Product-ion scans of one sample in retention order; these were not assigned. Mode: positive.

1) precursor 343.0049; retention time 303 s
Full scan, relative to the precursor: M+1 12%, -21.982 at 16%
176.009:66 189.953:13 191.982:100 205.960:27

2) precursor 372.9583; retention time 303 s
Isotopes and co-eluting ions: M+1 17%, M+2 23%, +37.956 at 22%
176.871:8 176.884:5 191.978:8 205.960:100

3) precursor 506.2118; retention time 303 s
165.964:6 176.878:4 191.976:2 193.013:2 223.965:2 279.057:2 321.112:6 321.125:4 351.194:2 504.655:2 506.212:100

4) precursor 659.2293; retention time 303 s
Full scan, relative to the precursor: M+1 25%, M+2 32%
506.218:100 544.164:5

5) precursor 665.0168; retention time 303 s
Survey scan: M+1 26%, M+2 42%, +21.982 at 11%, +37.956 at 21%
191.982:96 193.965:5 205.954:5 329.029:5 343.031:7 344.999:100 358.987:23 396.944:7 496.030:9 498.006:14 498.025:22 506.221:9 512.002:18 512.024:12

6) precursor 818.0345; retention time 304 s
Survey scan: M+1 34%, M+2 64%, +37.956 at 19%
191.982:18 329.027:18 344.989:87 345.004:51 345.020:27 358.982:18 482.055:18 497.981:27 498.035:100 512.002:82 549.975:27 651.039:27 664.989:27 665.054:45

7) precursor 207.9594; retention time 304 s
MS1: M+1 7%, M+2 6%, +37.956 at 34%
40.963:100 68.050:9 70.066:96

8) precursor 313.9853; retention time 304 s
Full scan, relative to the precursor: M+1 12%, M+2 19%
205.958:100

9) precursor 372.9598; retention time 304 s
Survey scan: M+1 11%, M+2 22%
205.962:100

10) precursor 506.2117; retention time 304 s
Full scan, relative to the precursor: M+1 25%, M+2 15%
165.955:1 165.964:3 175.962:1 279.054:3 321.107:4 321.124:4 351.228:3 381.821:1 506.205:100

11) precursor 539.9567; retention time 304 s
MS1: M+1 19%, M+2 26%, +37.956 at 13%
205.960:100 372.963:15

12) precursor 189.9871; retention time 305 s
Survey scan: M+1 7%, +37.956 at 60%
84.039:100

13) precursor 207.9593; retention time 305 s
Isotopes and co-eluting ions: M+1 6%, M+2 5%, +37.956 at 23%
40.962:100 144.061:4

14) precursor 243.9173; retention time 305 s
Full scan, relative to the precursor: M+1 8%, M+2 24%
40.961:100

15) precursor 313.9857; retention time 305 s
40.961:100 160.896:100 205.956:100

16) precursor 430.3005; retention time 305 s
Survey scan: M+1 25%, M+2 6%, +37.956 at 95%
84.083:13 86.095:9 129.107:100 183.162:9 203.124:9 203.144:13 211.145:9 228.163:41 228.186:9 262.951:44 270.189:30 323.233:13 324.216:9 331.220:9

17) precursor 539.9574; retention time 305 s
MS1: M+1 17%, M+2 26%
205.962:100 372.965:18

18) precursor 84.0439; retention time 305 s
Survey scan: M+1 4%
56.047:100

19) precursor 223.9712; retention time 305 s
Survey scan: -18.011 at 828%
85.025:100 137.081:33

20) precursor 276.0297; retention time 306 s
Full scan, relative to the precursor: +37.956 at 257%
40.958:50 40.961:50 94.930:100

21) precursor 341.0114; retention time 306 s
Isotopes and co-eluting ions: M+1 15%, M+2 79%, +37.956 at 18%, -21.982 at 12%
176.863:14 189.991:100

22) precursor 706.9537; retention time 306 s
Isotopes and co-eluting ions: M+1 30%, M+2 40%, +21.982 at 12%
205.954:13 205.968:20 223.971:7 372.959:100 410.897:7 411.011:7 529.968:7 538.028:7 539.959:68 539.969:41 539.979:33 540.018:13 540.103:7 577.933:7

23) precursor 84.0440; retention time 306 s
42.040:100 56.048:100

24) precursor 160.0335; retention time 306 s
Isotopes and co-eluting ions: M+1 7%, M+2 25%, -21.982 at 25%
72.080:100

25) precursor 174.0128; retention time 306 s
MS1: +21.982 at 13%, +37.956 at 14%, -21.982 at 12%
43.018:100 46.063:50

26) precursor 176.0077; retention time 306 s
84.082:100

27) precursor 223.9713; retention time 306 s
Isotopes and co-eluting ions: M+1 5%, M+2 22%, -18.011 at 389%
40.964:100 94.926:50

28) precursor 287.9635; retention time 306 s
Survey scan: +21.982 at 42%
81.039:3 81.044:3 122.067:100 144.047:18 168.966:3 205.956:6 227.938:3 227.955:3

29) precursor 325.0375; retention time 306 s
144.929:7 160.031:7 160.900:36 161.034:7 161.042:4 174.008:100 196.002:7

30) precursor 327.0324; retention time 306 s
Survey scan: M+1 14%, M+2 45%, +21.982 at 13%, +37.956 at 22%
98.980:17 160.035:100 160.900:9 162.890:35 162.901:17 176.010:98

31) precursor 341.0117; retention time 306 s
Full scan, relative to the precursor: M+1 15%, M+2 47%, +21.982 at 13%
160.893:26 160.903:39 166.033:13 174.006:39 176.005:13 176.873:52 176.886:26 176.996:13 177.015:39 189.981:100

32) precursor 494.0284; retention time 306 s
144.921:12 160.035:24 160.905:24 174.003:12 176.005:100 178.009:12 189.989:47 191.987:64 192.028:47 205.966:35 227.944:24 327.031:47 343.002:24 378.978:24

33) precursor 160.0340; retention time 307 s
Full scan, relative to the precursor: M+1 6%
160.029:100

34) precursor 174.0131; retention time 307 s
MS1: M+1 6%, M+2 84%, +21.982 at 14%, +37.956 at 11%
71.067:100

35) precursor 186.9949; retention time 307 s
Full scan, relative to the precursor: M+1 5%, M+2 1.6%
45.032:7 57.036:7 94.991:69 104.992:100 113.001:79

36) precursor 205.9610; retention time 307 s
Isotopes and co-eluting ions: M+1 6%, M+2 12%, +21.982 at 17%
40.960:50 55.050:50 82.994:100 88.022:50 100.076:50

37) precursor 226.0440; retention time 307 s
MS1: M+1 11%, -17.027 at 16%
40.961:25 117.981:25 226.047:100

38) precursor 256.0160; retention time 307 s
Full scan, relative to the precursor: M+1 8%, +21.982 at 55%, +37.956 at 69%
104.986:5 112.955:11 174.016:100 195.994:58

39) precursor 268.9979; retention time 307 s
104.991:100

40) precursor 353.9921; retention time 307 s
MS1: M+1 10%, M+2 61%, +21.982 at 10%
104.991:8 104.999:4 105.995:4 120.959:8 128.947:4 144.931:4 160.033:4 174.006:20 174.021:12 176.001:4 183.994:4 189.991:58 211.968:100 272.061:8

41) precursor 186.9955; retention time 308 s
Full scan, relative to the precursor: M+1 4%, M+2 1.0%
94.986:12 104.995:100 112.998:15

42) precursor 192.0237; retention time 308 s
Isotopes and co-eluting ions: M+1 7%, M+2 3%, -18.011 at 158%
40.959:14 62.983:100 162.012:14

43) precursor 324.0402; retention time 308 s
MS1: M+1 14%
160.035:100

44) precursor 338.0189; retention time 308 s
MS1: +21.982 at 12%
104.995:17 160.029:3 174.015:100 195.994:73

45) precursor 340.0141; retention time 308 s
128.946:3 128.957:7 160.029:10 174.008:3 174.019:3 176.006:100 176.044:3 176.070:25 195.998:25 196.013:3 197.996:3

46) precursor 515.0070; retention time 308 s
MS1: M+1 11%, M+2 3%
104.991:14 186.995:73 268.998:100

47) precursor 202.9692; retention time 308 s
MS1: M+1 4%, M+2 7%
60.046:100

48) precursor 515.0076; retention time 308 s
104.991:17 186.993:73 268.996:100

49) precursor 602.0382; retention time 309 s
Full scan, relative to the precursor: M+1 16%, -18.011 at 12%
186.999:3 192.022:34 265.999:3 268.991:4 269.007:4 274.030:100 296.008:12 347.996:6 356.029:77 378.027:5 430.002:8 430.025:5 438.035:5 460.015:5

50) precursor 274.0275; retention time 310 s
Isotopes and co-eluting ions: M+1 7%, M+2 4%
62.983:23 144.005:8 162.017:100 174.014:16 183.986:8 183.996:8 192.036:39

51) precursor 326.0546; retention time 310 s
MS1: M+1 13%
160.040:20 162.050:100

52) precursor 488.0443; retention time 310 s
160.031:100 242.035:6 242.054:4 324.031:17

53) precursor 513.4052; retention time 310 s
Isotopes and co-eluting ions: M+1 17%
160.035:100 348.956:100

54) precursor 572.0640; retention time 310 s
160.026:4 160.037:4 162.044:57 186.995:7 244.042:11 244.059:14 244.072:4 269.003:11 324.016:4 324.049:7 325.029:7 325.059:4 326.056:100 408.076:4

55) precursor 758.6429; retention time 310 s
266.917:50 344.988:50 430.932:100 433.009:100 512.923:100 512.949:50 594.910:100 594.965:50

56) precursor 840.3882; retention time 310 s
344.967:100 347.986:50 515.004:50 593.989:50 672.991:50

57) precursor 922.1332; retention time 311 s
268.998:100 426.974:50 433.000:100 514.981:50 591.020:50 676.024:100 676.057:50 758.020:50 761.025:50 836.994:50 840.058:50 918.969:50

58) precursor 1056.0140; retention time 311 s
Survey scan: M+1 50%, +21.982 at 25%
433.000:56 515.016:100 530.981:74 679.012:74 679.042:74 695.008:74 760.994:56 776.967:93 777.025:56 843.038:74 858.984:74 925.058:74 941.000:74 1007.019:74

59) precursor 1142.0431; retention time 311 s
432.991:54 515.007:100 597.020:43 597.037:22 679.005:43 761.021:41 843.030:58 925.041:43 948.982:31 949.030:25 1006.997:39 1007.046:31 1030.995:38 1113.000:46

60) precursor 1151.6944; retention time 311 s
269.001:53 432.994:28 433.023:37 515.007:100 515.032:37 597.013:37 679.020:47 760.986:28 761.033:37 842.993:75 925.002:28 925.028:37 1006.970:28 1007.037:28

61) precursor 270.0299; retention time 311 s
104.995:100 105.997:51

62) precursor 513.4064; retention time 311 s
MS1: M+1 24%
104.996:100 105.994:100 267.031:33 268.998:67

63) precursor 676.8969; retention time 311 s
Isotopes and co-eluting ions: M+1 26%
348.969:100 433.009:100

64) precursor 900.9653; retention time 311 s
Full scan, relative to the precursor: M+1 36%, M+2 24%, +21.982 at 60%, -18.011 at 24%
244.947:20 408.065:40 432.994:60 490.953:80 514.988:40 572.050:40 572.097:40 572.941:60 572.965:80 573.076:40 654.956:100 654.995:80 676.938:40 818.960:40

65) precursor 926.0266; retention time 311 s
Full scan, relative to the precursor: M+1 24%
268.996:23 350.996:5 433.003:53 434.015:32 515.013:100 516.012:100 597.010:47 598.013:72 679.012:20 680.016:47 761.021:8 762.018:17 843.026:6 844.005:6

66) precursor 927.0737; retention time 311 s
268.994:21 433.006:49 434.007:24 434.991:28 515.010:81 516.018:39 517.005:100 597.003:38 598.013:25 599.034:62 679.020:18 680.031:15 681.010:44 762.999:22

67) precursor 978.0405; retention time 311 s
269.001:48 350.988:13 351.009:16 433.015:71 514.994:100 597.016:49 679.001:25 679.034:45 702.963:13 761.025:13 784.990:20 866.964:34 867.017:16 949.004:47

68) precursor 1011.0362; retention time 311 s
515.004:80 516.012:60 517.008:60 518.006:60 681.013:60 683.024:60 683.054:80 764.992:60 765.023:80 845.059:60 846.039:80 846.992:60 847.029:60 847.062:100

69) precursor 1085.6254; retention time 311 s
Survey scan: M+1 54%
268.991:67 433.000:100 514.991:33 515.032:67 597.013:33 760.998:33 840.026:67 840.042:33 842.989:33 843.075:33 922.000:67 922.043:67 1003.994:67 1004.025:67

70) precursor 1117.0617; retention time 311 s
268.998:51 433.003:71 515.000:100 597.016:60 679.016:67 761.021:50 843.013:79 844.022:37 925.024:55 925.049:40 1007.024:53 1008.018:40 1088.992:36 1089.025:43

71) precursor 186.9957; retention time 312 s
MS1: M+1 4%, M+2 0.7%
104.995:100

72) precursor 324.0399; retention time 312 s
104.986:6 160.031:100

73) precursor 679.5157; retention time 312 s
104.992:7 186.995:12 268.998:100 270.002:4 351.007:5 433.006:23 434.012:3 515.007:5

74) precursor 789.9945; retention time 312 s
104.985:17 104.994:9 186.993:37 268.998:100 270.002:9 270.018:9 351.004:13 433.003:53 434.009:9 435.014:9 514.991:13 515.042:9 516.002:9 758.917:9

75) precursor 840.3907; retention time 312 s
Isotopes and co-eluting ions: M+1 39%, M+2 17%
268.996:50 345.004:50 432.991:50 433.009:100 434.006:50 514.981:50 594.924:50 673.987:50 676.919:50 754.989:50

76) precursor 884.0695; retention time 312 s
269.000:31 351.007:6 433.009:51 515.010:100 516.015:3 597.013:23 679.023:24 761.013:15 843.017:14

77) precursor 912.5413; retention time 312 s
268.994:92 326.053:22 432.994:65 515.013:100 515.035:61 596.985:44 597.009:55 654.966:22 679.012:44 679.030:33 736.074:22 760.994:22 843.001:44 843.029:33

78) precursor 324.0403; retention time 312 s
160.040:100

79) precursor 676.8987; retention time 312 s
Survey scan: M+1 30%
104.991:9 186.993:40 268.994:100 350.988:3 432.994:9

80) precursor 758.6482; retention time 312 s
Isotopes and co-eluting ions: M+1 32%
104.994:7 186.993:7 268.998:100 350.993:11 433.006:46 514.981:5 515.016:11 515.035:7

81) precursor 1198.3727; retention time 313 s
268.998:39 432.991:69 515.013:100 596.999:61 597.023:55 679.023:58 760.994:49 843.017:75 925.023:65 1007.019:79 1007.055:58 1089.043:81 1089.071:49 1171.068:42

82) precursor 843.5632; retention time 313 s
186.997:8 269.000:69 270.004:5 351.006:10 433.002:85 434.012:21 515.009:100 516.008:46 597.012:10 598.012:7 679.023:6 680.012:4

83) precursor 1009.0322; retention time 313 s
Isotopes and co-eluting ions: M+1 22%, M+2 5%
514.997:50 516.002:34 517.017:50 597.016:16 598.019:15 599.009:22 679.012:39 680.019:32 681.020:100 761.008:14 763.022:46 843.016:13 844.020:18 845.033:66

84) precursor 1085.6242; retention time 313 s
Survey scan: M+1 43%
268.984:33 268.998:67 432.985:67 434.999:33 514.993:67 515.012:33 516.002:33 597.040:67 678.960:33 679.015:33 679.052:100 680.052:67 845.037:67 922.050:67

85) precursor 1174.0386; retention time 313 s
681.023:30 682.003:27 842.992:24 844.020:61 845.013:84 846.022:90 926.044:20 927.028:33 928.017:55 928.047:46 1009.048:34 1010.021:100 1010.048:93 1092.021:21

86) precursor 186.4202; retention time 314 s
104.989:100

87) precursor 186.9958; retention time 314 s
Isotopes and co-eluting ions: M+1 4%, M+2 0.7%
104.993:100

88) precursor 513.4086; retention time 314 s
269.000:50 292.969:50 431.197:100

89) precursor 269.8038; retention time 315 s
104.995:100 105.995:43

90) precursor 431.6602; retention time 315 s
104.992:100 105.994:75

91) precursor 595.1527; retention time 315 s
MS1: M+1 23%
160.033:100 374.948:100

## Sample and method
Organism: Homo sapiens
Mass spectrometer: ABI Sciex 6600 TripleTOF
Material: Cultured cells
Genotype: wild type
Strain: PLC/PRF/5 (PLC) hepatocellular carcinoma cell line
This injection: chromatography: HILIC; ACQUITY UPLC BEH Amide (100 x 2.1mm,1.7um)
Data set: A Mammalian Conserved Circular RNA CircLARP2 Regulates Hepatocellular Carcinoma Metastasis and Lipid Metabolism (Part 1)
